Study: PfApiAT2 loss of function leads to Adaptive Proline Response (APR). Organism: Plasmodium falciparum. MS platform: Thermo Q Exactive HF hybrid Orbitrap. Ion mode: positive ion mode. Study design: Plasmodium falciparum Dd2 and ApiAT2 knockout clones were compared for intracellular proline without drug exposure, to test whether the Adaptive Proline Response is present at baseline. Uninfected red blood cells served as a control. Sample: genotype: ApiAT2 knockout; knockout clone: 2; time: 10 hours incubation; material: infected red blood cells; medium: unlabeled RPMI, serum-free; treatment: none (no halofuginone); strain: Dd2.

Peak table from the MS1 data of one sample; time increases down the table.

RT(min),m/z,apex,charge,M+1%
1.66,626.534,4.3e5,-,-
1.66,676.549,3.9e5,1,51
1.66,654.509,3.3e5,1,27
1.66,650.537,3.2e5,-,-
1.66,600.505,3.1e5,-,-
1.66,606.510,7.8e5,1,37
1.66,285.242,7.7e5,-,-
1.66,614.440,5.6e5,1,41
1.66,613.481,5.0e5,-,-
1.66,496.421,3.4e5,-,-
1.68,70.810,6.2e5,-,-
1.68,575.283,4.9e5,1,25
1.68,468.389,7.3e5,1,30
1.68,473.344,3.1e5,1,48
1.69,479.280,1.4e6,1,32
1.69,419.315,5.8e5,-,-
1.69,634.648,5.5e5,-,-
1.69,72.702,4.5e5,-,-
1.69,422.288,3.3e6,1,17
1.69,465.264,7.2e5,1,31
1.69,501.322,4.9e5,-,-
1.69,393.290,4.8e5,-,-
1.69,515.338,4.4e5,1,42
1.69,682.362,4.3e5,1,47
1.69,546.348,3.3e5,1,39
1.70,420.276,3.3e6,-,-
1.70,431.234,1.5e6,1,26
1.70,518.339,6.8e5,1,30
1.70,167.034,6.2e5,-,-
1.70,545.350,5.9e5,-,-
1.70,371.315,4.5e5,1,22
1.70,377.228,4.3e5,-,-
1.70,71.086,3.1e5,-,-
1.71,688.498,4.2e5,1,47
1.71,385.336,3.9e5,-,-
1.72,509.279,3.1e6,1,32
1.72,379.237,3.0e6,1,23
1.72,560.386,8.0e5,-,-
1.72,378.230,7.0e5,-,-
1.73,403.232,1.5e6,1,24
1.73,172.115,5.9e5,-,-
1.73,329.159,4.8e5,-,-
1.74,279.159,1.8e6,1,17
1.74,205.086,1.2e6,-,-
1.74,413.266,7.1e5,1,24
1.74,475.297,3.9e5,1,49
1.74,91.054,3.8e5,-,-
1.74,546.437,3.6e5,-,-
1.74,345.256,3.1e5,-,-
1.74,528.426,2.3e6,-,-
1.74,463.378,1.9e6,1,32
1.74,313.143,1.3e6,1,23
1.74,530.442,1.1e6,1,35
1.74,364.214,1.0e6,-,-
1.74,361.221,6.5e5,1,22
1.74,544.421,6.1e5,1,51
1.74,484.254,5.9e5,1,26
1.74,251.046,5.4e5,-,-
1.74,518.405,5.3e5,-,-
1.74,526.410,4.9e5,1,33
1.74,245.138,4.3e5,-,-
1.74,227.128,4.3e5,-,-
1.74,436.341,3.5e5,-,-
1.74,556.457,2.9e5,1,41
1.75,163.075,2.3e6,1,11
1.75,343.153,5.2e5,1,28
1.76,375.181,8.1e5,-,-
1.76,351.206,6.0e5,-,-
1.76,297.242,3.4e5,-,-
1.76,279.231,2.7e5,-,-
1.77,495.405,3.9e5,1,31
1.77,493.388,7.9e5,1,38
1.77,149.060,3.2e5,-,-
1.77,259.205,3.0e5,-,-
1.77,295.226,2.8e5,-,-
1.78,502.410,2.2e6,1,30
1.78,553.390,2.1e6,1,36
1.78,323.175,1.7e6,-,-
1.78,229.143,1.4e6,1,14
1.78,467.373,8.2e5,1,24
1.78,529.429,7.6e5,-,-
1.78,523.360,2.9e5,-,-
1.78,508.369,2.9e5,-,-
1.78,533.381,8.3e5,1,37
1.78,576.466,2.7e5,-,-
1.79,633.485,3.9e5,-,-
1.79,403.311,3.1e5,-,-
1.79,431.094,2.2e6,1,28
1.79,616.175,1.3e6,-,-
1.79,624.555,1.0e6,-,-
1.79,507.365,8.7e5,-,-
1.79,582.509,5.6e5,1,43
1.79,324.178,4.0e5,-,-
1.79,165.127,3.8e5,-,-
1.80,367.335,3.0e6,1,30
1.80,584.524,2.2e6,1,42
1.80,605.550,2.1e6,1,45
1.80,608.525,2.0e6,-,-
1.80,645.542,1.5e6,1,46
1.80,448.305,1.5e6,1,37
